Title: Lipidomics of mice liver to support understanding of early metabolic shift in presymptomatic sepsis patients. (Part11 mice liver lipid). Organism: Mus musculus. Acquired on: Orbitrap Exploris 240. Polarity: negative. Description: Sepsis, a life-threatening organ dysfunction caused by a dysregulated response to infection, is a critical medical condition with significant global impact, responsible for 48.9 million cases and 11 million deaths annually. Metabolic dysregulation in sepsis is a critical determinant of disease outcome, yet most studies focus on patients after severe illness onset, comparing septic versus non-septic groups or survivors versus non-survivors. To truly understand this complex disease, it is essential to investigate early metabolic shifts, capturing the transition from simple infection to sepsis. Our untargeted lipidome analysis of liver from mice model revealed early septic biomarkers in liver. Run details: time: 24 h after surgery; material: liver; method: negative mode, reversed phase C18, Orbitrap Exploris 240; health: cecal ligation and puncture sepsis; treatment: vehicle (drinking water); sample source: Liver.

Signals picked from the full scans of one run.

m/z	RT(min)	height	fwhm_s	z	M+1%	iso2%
250.847	6.62	9.7e4	5	-	-	-
620.282	6.62	9.4e4	6	-	-	-
530.353	6.62	9.4e4	5	-	-	-
543.227	6.62	9.1e4	7	-	-	-
554.221	6.62	9.1e4	6	-	-	-
424.911	6.62	8.5e4	6	-	-	-
323.884	6.62	8.3e4	6	-	-	-
641.311	6.62	8.3e4	6	-	-	-
833.591	6.62	8.2e4	5	-	-	-
579.224	6.62	7.8e4	4	-	-	-
378.857	6.62	7.7e4	8	-	-	-
560.212	6.63	1.2e5	7	-	-	-
525.239	6.63	1.1e5	5	-	-	-
609.258	6.63	9.3e4	5	-	-	-
566.247	6.63	8.7e4	6	-	-	-
737.536	6.66	2.9e5	5	1	35	32
883.538	6.66	1.5e5	5	1	42	-
764.556	6.66	9.4e4	4	-	-	-
805.527	6.66	8.8e4	5	-	-	-
563.334	6.67	4.2e5	8	1	38	-
877.524	6.67	3.2e5	5	1	51	-
945.511	6.67	1.6e5	5	1	60	-
306.937	6.67	1.4e5	25	-	-	-
799.528	6.67	1.3e5	5	-	-	-
271.007	6.67	1.0e5	5	-	-	-
1246.450	6.67	7.4e4	3	-	-	-
1116.493	6.68	2.5e5	5	1	44	-
1038.483	6.68	1.6e5	5	-	-	-
1178.463	6.68	1.6e5	6	1	58	-
976.505	6.68	1.4e5	5	-	-	-
1054.523	6.68	1.2e5	3	-	-	-
910.516	6.68	1.1e5	3	-	-	-
1064.480	6.68	1.0e5	3	1	104	-
507.293	6.68	8.3e4	3	-	-	-
1111.481	6.69	1.3e5	6	-	-	-
239.903	6.69	1.3e5	10	-	-	-
1109.476	6.69	1.3e5	4	-	-	-
972.491	6.69	1.1e5	14	-	-	-
1032.528	6.69	1.1e5	5	-	-	-
1003.514	6.69	9.2e4	3	-	-	-
1000.490	6.70	1.8e5	13	-	-	-
863.537	6.70	1.6e5	10	-	-	-
344.135	6.70	8.4e4	13	-	-	-
939.161	6.71	4.2e5	7	1	90	86
984.539	6.71	2.2e5	13	-	-	-
850.474	6.72	4.7e5	9	-	-	-
712.492	6.72	3.9e5	7	-	-	-
203.087	6.72	3.8e5	10	-	-	-
1055.536	6.72	3.1e5	5	1	45	-
868.552	6.72	2.4e5	6	-	-	-
1041.487	6.72	2.4e5	14	-	-	-
727.107	6.73	4.7e5	5	1	51	43
964.540	6.73	3.4e5	13	-	-	-
878.216	6.73	2.6e5	9	1	75	39
850.422	6.73	2.1e5	10	-	-	-
492.362	6.73	1.9e5	12	-	-	-
203.074	6.73	1.8e5	10	-	-	-
491.359	6.74	3.4e5	26	-	-	-
922.490	6.74	9.2e4	10	-	-	-
867.550	6.75	4.7e5	24	-	-	-
877.214	6.75	2.7e5	12	-	-	-
212.644	6.75	1.8e5	9	-	-	-
201.071	6.75	1.7e5	9	-	-	-
997.504	6.75	1.3e5	22	-	-	-
461.116	6.75	9.8e4	13	-	-	-
227.492	6.75	8.6e4	10	-	-	-
240.059	6.75	7.3e4	5	-	-	-
965.544	6.77	2.5e5	13	-	-	-
713.495	6.77	1.5e5	8	-	-	-
983.528	6.77	1.2e5	12	-	-	-
608.330	6.77	1.2e5	29	-	-	-
864.540	6.77	7.9e4	12	-	-	-
791.541	6.78	1.6e5	8	-	-	-
985.542	6.78	1.5e5	11	-	-	-
212.894	6.78	1.0e5	8	-	-	-
449.312	6.78	9.3e4	16	-	-	-
206.979	6.78	9.2e4	4	-	-	-
904.526	6.79	1.6e5	13	-	-	-
1004.488	6.79	8.9e4	11	-	-	-
844.537	6.79	7.7e4	7	-	-	-
934.521	6.80	4.4e5	13	-	-	-
998.492	6.81	2.3e5	13	1	99	-
970.493	6.81	2.3e5	11	-	-	-
465.247	6.81	1.3e5	28	-	-	-
1042.492	6.81	1.0e5	6	-	-	-
801.127	6.81	9.0e4	6	-	-	-
868.467	6.81	7.7e4	5	-	-	-
803.105	6.82	3.8e5	8	1	77	56
903.525	6.82	3.7e5	13	-	-	-
770.513	6.82	1.5e5	7	1	42	-
565.281	6.82	1.4e5	11	-	-	-
1032.529	6.82	1.2e5	7	1	60	-
1001.495	6.82	8.7e4	5	-	-	-
741.516	6.82	7.7e4	9	-	-	-
802.127	6.82	7.5e4	9	-	-	-
908.519	6.83	3.4e5	14	-	-	-
935.530	6.83	3.0e5	20	-	-	-
607.328	6.83	2.8e5	29	-	-	-
1002.509	6.83	1.8e5	19	1	66	-
966.542	6.83	1.6e5	13	-	-	-
297.047	6.83	1.2e5	14	-	-	-
1066.483	6.83	1.1e5	8	-	-	-
1110.477	6.84	2.7e5	9	-	-	-
843.534	6.84	2.5e5	13	-	-	-
239.949	6.84	1.9e5	18	-	-	-
1178.462	6.84	1.8e5	7	1	64	-
976.505	6.84	1.4e5	7	-	-	-
225.897	6.84	1.4e5	18	-	-	-
971.496	6.84	1.3e5	16	-	-	-
806.495	6.84	1.3e5	12	-	-	-
1037.493	6.84	1.2e5	13	-	-	-
522.195	6.84	1.1e5	22	-	-	-
371.066	6.84	8.5e4	7	-	-	-
750.529	6.85	2.3e5	7	1	53	-
1054.523	6.85	1.3e5	8	-	-	-
239.903	6.85	1.2e5	13	-	-	-
1132.473	6.85	9.9e4	16	1	69	-
1109.475	6.85	9.0e4	8	-	-	-
1112.482	6.85	9.0e4	5	-	-	-
992.487	6.85	9.0e4	14	-	-	-
1116.493	6.86	2.5e5	8	1	54	22
909.519	6.86	1.6e5	5	1	66	-
1039.485	6.86	9.2e4	9	1	72	-
1094.497	6.86	8.5e4	8	-	-	-
948.179	6.86	8.3e4	3	1	73	-
1070.495	6.86	8.0e4	5	-	-	-
271.007	6.88	1.8e5	21	-	-	-
1065.493	6.88	9.7e4	18	-	-	-
271.921	6.88	8.4e4	20	-	-	-
1246.448	6.88	8.3e4	7	-	-	-
1106.469	6.88	7.6e4	7	-	-	-
816.568	6.89	1.3e5	12	-	-	-
1007.148	6.89	1.1e5	6	1	65	81
1184.483	6.89	7.9e4	5	-	-	-
228.960	6.90	2.3e5	22	-	-	-
710.485	6.90	8.2e4	12	-	-	-
494.245	6.91	3.2e5	33	1	22	-
252.997	6.91	2.5e5	22	-	-	-
204.974	6.91	2.0e5	22	-	-	-
929.540	6.94	1.8e5	10	-	-	-
996.498	6.95	1.6e5	24	-	-	-
936.533	6.95	1.5e5	24	1	46	-
306.937	6.95	1.4e5	20	-	-	-
1064.489	6.95	1.3e5	19	-	-	-
1028.524	6.95	1.1e5	10	-	-	-
968.174	6.95	1.0e5	6	1	70	58
1010.554	6.95	1.0e5	9	-	-	-
1090.494	6.95	9.8e4	10	-	-	-
1012.550	6.96	4.5e5	11	1	61	27
960.537	6.96	2.1e5	9	1	80	-
1142.510	6.96	1.9e5	12	1	73	33
1136.492	6.96	1.7e5	10	1	72	-
709.482	6.96	1.5e5	17	-	-	-
1204.477	6.96	1.1e5	10	1	76	41
1018.495	6.96	1.0e5	10	1	59	-
1038.549	6.96	1.0e5	9	-	-	-
211.949	6.96	9.2e4	16	-	-	-
967.175	6.96	8.8e4	14	-	-	-
1080.470	6.96	7.8e4	9	1	61	-
1135.487	6.96	7.5e4	12	-	-	-
928.538	6.97	3.1e5	10	-	-	-
877.125	6.97	1.4e5	9	1	83	76
1029.529	6.97	1.2e5	9	-	-	-
1058.543	6.97	1.1e5	7	1	62	36
991.558	6.97	1.0e5	9	1	66	32
1012.489	6.97	8.1e4	9	1	92	-
1210.496	6.97	8.1e4	11	1	71	-
347.020	6.97	7.9e4	27	-	-	-
930.542	6.97	7.4e4	9	-	-	-
893.565	6.98	2.2e5	10	1	52	22
1081.547	6.98	1.2e5	10	-	-	-
950.499	6.98	1.2e5	10	1	71	40
932.496	6.98	1.2e5	8	1	67	-
788.523	6.98	1.2e5	9	1	60	35
1024.506	6.98	1.2e5	10	1	98	80
838.558	6.98	9.2e4	5	-	-	-
872.483	6.98	8.1e4	7	-	-	-
918.481	6.99	4.6e5	9	1	47	17
868.551	6.99	3.0e5	24	1	51	17
1067.493	6.99	1.0e5	16	-	-	-
803.195	6.99	9.8e4	10	1	66	-
924.498	7.01	2.0e5	10	1	67	-
990.556	7.01	1.8e5	9	-	-	-
1054.456	7.01	1.2e5	11	1	55	-
892.487	7.01	8.4e4	7	-	-	-
986.470	7.02	2.6e5	10	1	51	-
1080.530	7.02	1.2e5	24	-	-	-
1076.527	7.02	9.8e4	10	-	-	-
257.955	7.02	7.6e4	22	-	-	-
750.506	7.03	9.6e4	9	1	59	-
979.450	7.03	8.1e4	9	1	54	-
712.492	7.04	2.0e5	8	1	48	-
215.868	7.05	1.7e5	9	-	-	-
229.874	7.05	1.4e5	22	-	-	-
512.166	7.05	1.1e5	17	-	-	-
504.135	7.05	9.6e4	18	-	-	-
229.920	7.05	9.2e4	11	-	-	-
231.918	7.05	8.8e4	9	-	-	-
947.177	7.05	7.9e4	20	-	-	-
219.845	7.06	4.4e5	11	-	-	-
